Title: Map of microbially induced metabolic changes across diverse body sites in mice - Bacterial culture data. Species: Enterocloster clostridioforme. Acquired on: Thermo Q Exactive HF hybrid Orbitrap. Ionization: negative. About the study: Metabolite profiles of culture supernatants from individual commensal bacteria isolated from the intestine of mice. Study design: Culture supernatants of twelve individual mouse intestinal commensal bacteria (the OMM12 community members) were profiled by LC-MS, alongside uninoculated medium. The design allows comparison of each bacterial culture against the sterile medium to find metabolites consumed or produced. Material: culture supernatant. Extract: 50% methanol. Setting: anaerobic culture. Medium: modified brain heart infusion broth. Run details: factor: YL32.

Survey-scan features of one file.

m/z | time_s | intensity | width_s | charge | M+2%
310.150 | 514 | 3.5e4 | 3 | - | -
415.229 | 514 | 2.6e4 | 4 | 1 | -
171.910 | 514 | 2.6e4 | 5 | - | -
543.687 | 514 | 2.4e4 | 3 | 2 | -
549.276 | 514 | 1.7e4 | 3 | - | -
118.926 | 514 | 1.5e4 | 22 | - | -
309.004 | 514 | 1.5e4 | 3 | - | -
329.193 | 514 | 1.4e4 | 5 | - | -
331.124 | 514 | 1.3e4 | 4 | - | -
472.275 | 514 | 1.3e4 | 3 | - | -
431.179 | 514 | 8.8e3 | 5 | - | -
575.229 | 515 | 8.5e4 | 3 | 1 | -
253.986 | 515 | 6.2e4 | 3 | - | -
276.137 | 515 | 5.6e4 | 2 | - | -
423.161 | 515 | 4.4e4 | 3 | 2 | -
420.233 | 515 | 4.2e4 | 4 | 1 | -
688.349 | 515 | 3.5e4 | 2 | 1 | -
333.140 | 515 | 3.2e4 | 3 | - | -
191.986 | 515 | 2.4e4 | 3 | - | -
155.058 | 515 | 2.4e4 | 3 | - | -
93.045 | 515 | 2.2e4 | 6 | - | -
209.996 | 515 | 2.2e4 | 3 | - | -
100.914 | 515 | 1.6e4 | 14 | - | -
381.187 | 515 | 1.4e4 | 4 | - | -
215.066 | 515 | 1.4e4 | 5 | - | -
110.072 | 515 | 1.1e4 | 4 | - | -
711.402 | 515 | 6.9e4 | 3 | 1 | -
114.949 | 515 | 5.0e4 | 5 | - | -
203.928 | 515 | 4.9e4 | 10 | - | -
373.190 | 515 | 4.5e4 | 2 | - | -
257.064 | 515 | 4.3e4 | 2 | - | -
369.196 | 515 | 2.3e4 | 2 | - | -
373.218 | 515 | 2.3e4 | 4 | - | -
159.938 | 515 | 2.1e4 | 10 | - | -
261.071 | 515 | 2.1e4 | 3 | - | -
451.229 | 515 | 2.0e4 | 4 | - | -
200.933 | 515 | 1.8e4 | 10 | - | -
400.229 | 515 | 1.8e4 | 3 | - | -
289.114 | 515 | 1.7e4 | 3 | - | -
698.308 | 515 | 1.6e4 | 4 | - | -
84.938 | 515 | 1.4e4 | 10 | - | -
644.305 | 516 | 6.9e4 | 2 | - | -
374.130 | 516 | 6.6e4 | 2 | - | -
146.923 | 516 | 5.8e4 | 196 | - | -
344.090 | 516 | 5.7e4 | 3 | - | -
128.928 | 516 | 3.4e4 | 21 | - | -
100.952 | 516 | 2.1e4 | 22 | - | -
174.933 | 516 | 1.5e4 | 10 | - | -
414.245 | 516 | 1.2e4 | 4 | - | -
509.163 | 516 | 9.3e3 | 3 | - | -
301.187 | 517 | 7.4e4 | 4 | - | -
372.223 | 517 | 5.6e4 | 4 | 1 | -
502.249 | 517 | 2.0e4 | 3 | - | -
341.218 | 517 | 1.3e4 | 4 | - | -
425.213 | 517 | 1.2e4 | 4 | - | -
329.181 | 517 | 1.0e4 | 4 | - | -
386.239 | 517 | 8.5e4 | 3 | - | -
406.217 | 517 | 7.2e4 | 3 | 1 | -
201.033 | 517 | 6.6e4 | 2 | - | -
161.045 | 517 | 6.5e4 | 6 | - | -
359.192 | 517 | 5.1e4 | 3 | - | -
306.093 | 517 | 4.8e4 | 4 | 1 | -
228.020 | 517 | 4.5e4 | 2 | - | -
207.050 | 517 | 3.2e4 | 7 | - | -
416.249 | 517 | 2.5e4 | 4 | - | -
340.161 | 517 | 2.4e4 | 4 | - | -
335.156 | 517 | 2.3e4 | 5 | - | -
270.156 | 517 | 2.2e4 | 3 | - | -
473.270 | 517 | 2.0e4 | 3 | - | -
444.171 | 517 | 2.0e4 | 2 | - | -
147.066 | 517 | 1.9e4 | 6 | - | -
168.066 | 517 | 1.8e4 | 6 | - | -
133.050 | 517 | 1.8e4 | 6 | - | -
500.281 | 517 | 1.8e4 | 3 | - | -
291.027 | 517 | 1.7e4 | 2 | - | -
274.176 | 517 | 1.6e4 | 2 | - | -
458.260 | 517 | 1.2e4 | 6 | - | -
429.244 | 517 | 1.2e4 | 3 | - | -
412.255 | 517 | 1.2e4 | 3 | - | -
460.275 | 517 | 1.2e4 | 2 | - | -
401.213 | 517 | 1.1e4 | 4 | - | -
307.150 | 518 | 7.5e4 | 4 | 1 | -
373.207 | 518 | 5.4e4 | 4 | 1 | -
462.182 | 518 | 4.1e4 | 3 | - | -
317.145 | 518 | 4.0e4 | 3 | - | -
224.067 | 518 | 3.1e4 | 2 | - | -
404.140 | 518 | 2.7e4 | 3 | - | -
84.009 | 518 | 2.5e4 | 4 | - | -
402.234 | 518 | 2.3e4 | 4 | - | -
678.338 | 518 | 2.1e4 | 2 | 1 | -
171.040 | 518 | 1.5e4 | 2 | - | -
389.129 | 518 | 1.4e4 | 2 | - | -
115.020 | 518 | 1.2e4 | 13 | - | -
704.235 | 518 | 1.1e4 | 3 | - | -
204.926 | 518 | 9.6e3 | 11 | - | -
244.140 | 519 | 8.0e4 | 2 | - | -
145.931 | 519 | 5.8e4 | 9 | - | -
322.043 | 519 | 5.5e4 | 4 | 1 | -
532.235 | 519 | 2.4e4 | 3 | - | -
241.093 | 520 | 5.3e4 | 2 | - | -
211.083 | 520 | 3.5e4 | 2 | - | -
274.151 | 520 | 2.9e4 | 2 | - | -
172.946 | 520 | 2.9e4 | 7 | 1 | -
673.313 | 520 | 2.7e4 | 2 | - | -
318.129 | 520 | 1.8e4 | 4 | - | -
443.629 | 520 | 1.5e4 | 6 | 2 | -
444.244 | 520 | 1.4e4 | 9 | - | -
169.952 | 520 | 1.3e4 | 26 | - | -
515.281 | 520 | 1.1e4 | 3 | - | -
313.187 | 520 | 1.0e4 | 3 | - | -
201.051 | 520 | 8.7e3 | 3 | - | -
362.049 | 520 | 6.0e4 | 5 | 1 | -
549.214 | 520 | 4.3e4 | 3 | - | -
260.135 | 520 | 4.2e4 | 2 | - | -
282.119 | 520 | 2.3e4 | 4 | - | -
446.260 | 520 | 2.0e4 | 4 | - | -
316.059 | 520 | 1.5e4 | 3 | - | -
312.130 | 520 | 1.4e4 | 3 | - | -
287.171 | 520 | 1.2e4 | 5 | - | -
455.260 | 520 | 1.1e4 | 3 | - | -
317.181 | 520 | 1.0e4 | 5 | - | -
469.276 | 521 | 4.6e4 | 5 | 1 | -
375.114 | 521 | 2.6e4 | 3 | - | -
487.208 | 521 | 2.1e4 | 4 | 2 | -
460.221 | 521 | 1.7e4 | 3 | - | -
102.932 | 522 | 8.2e4 | 23 | - | -
129.936 | 522 | 6.7e4 | 6 | - | -
114.988 | 522 | 4.3e4 | 3 | - | -
226.965 | 522 | 3.8e4 | 4 | - | -
174.925 | 522 | 2.7e4 | 5 | - | -
259.140 | 522 | 2.3e4 | 3 | - | -
163.897 | 522 | 2.0e4 | 4 | - | -
160.935 | 522 | 1.6e4 | 5 | - | -
538.703 | 522 | 1.5e4 | 2 | - | -
260.124 | 522 | 1.4e4 | 3 | - | -
102.988 | 522 | 1.4e4 | 2 | - | -
177.902 | 522 | 1.3e4 | 4 | - | -
171.931 | 522 | 1.1e4 | 6 | - | -
147.946 | 522 | 1.0e4 | 5 | - | -
223.907 | 522 | 9.4e3 | 4 | - | -
142.928 | 523 | 7.9e4 | 6 | - | -
117.919 | 523 | 7.6e4 | 9 | - | -
97.931 | 523 | 2.7e4 | 7 | - | -
302.145 | 523 | 2.3e4 | 2 | - | -
217.118 | 523 | 2.3e4 | 3 | - | -
183.933 | 523 | 1.8e4 | 8 | - | -
157.967 | 523 | 1.7e4 | 7 | - | -
189.920 | 523 | 1.3e4 | 6 | - | -
83.930 | 523 | 1.3e4 | 6 | - | -
157.900 | 523 | 1.3e4 | 5 | - | -
202.957 | 523 | 1.2e4 | 7 | - | -
347.192 | 523 | 1.0e4 | 2 | - | -
119.907 | 523 | 9.9e3 | 3 | - | -
521.737 | 523 | 9.8e3 | 4 | - | -
345.176 | 523 | 2.1e4 | 4 | - | -
361.171 | 523 | 2.0e4 | 3 | - | -
303.166 | 523 | 1.3e4 | 5 | - | -
540.169 | 523 | 1.1e4 | 4 | - | -
375.187 | 523 | 9.8e3 | 4 | - | -
301.161 | 524 | 4.8e4 | 2 | - | -
331.161 | 524 | 4.3e4 | 3 | - | -
273.155 | 524 | 4.3e4 | 3 | - | -
492.292 | 524 | 1.7e4 | 3 | - | -
96.950 | 524 | 1.3e4 | 5 | - | -
621.198 | 525 | 2.8e4 | 3 | - | -
101.024 | 525 | 1.9e4 | 7 | - | -
129.019 | 525 | 1.8e4 | 7 | - | -
228.063 | 525 | 1.6e4 | 4 | - | -
210.949 | 525 | 1.5e4 | 4 | - | -
84.009 | 525 | 1.5e4 | 11 | - | -
133.050 | 525 | 9.5e3 | 10 | - | -
229.936 | 526 | 6.8e4 | 4 | - | -
216.927 | 526 | 6.3e4 | 4 | - | -
347.155 | 526 | 6.1e4 | 3 | - | -
198.892 | 526 | 5.6e4 | 4 | - | -
226.829 | 526 | 4.8e4 | 4 | - | -
292.922 | 526 | 4.4e4 | 4 | - | -
296.819 | 526 | 4.2e4 | 2 | - | -
243.930 | 526 | 3.9e4 | 4 | - | -
188.941 | 526 | 3.1e4 | 4 | - | -
203.103 | 526 | 2.9e4 | 4 | - | -
395.239 | 526 | 2.8e4 | 3 | 1 | -
241.891 | 526 | 2.4e4 | 6 | - | -
175.024 | 526 | 2.3e4 | 5 | - | -
180.930 | 526 | 2.2e4 | 6 | - | -
237.896 | 526 | 2.1e4 | 4 | - | -
386.275 | 526 | 1.9e4 | 2 | - | -
133.014 | 526 | 1.8e4 | 5 | - | -
185.946 | 526 | 1.6e4 | 4 | - | -
224.881 | 526 | 1.6e4 | 3 | - | -
179.884 | 526 | 1.4e4 | 3 | - | -
157.930 | 526 | 1.3e4 | 4 | - | -
390.868 | 526 | 1.3e4 | 4 | - | -
186.933 | 526 | 1.3e4 | 4 | - | -
314.904 | 526 | 1.3e4 | 4 | - | -
180.899 | 526 | 1.1e4 | 3 | - | -
362.874 | 526 | 1.0e4 | 5 | - | -
190.017 | 526 | 9.5e3 | 5 | - | -
165.018 | 526 | 7.5e4 | 8 | 1 | -
161.045 | 526 | 6.3e4 | 9 | - | -
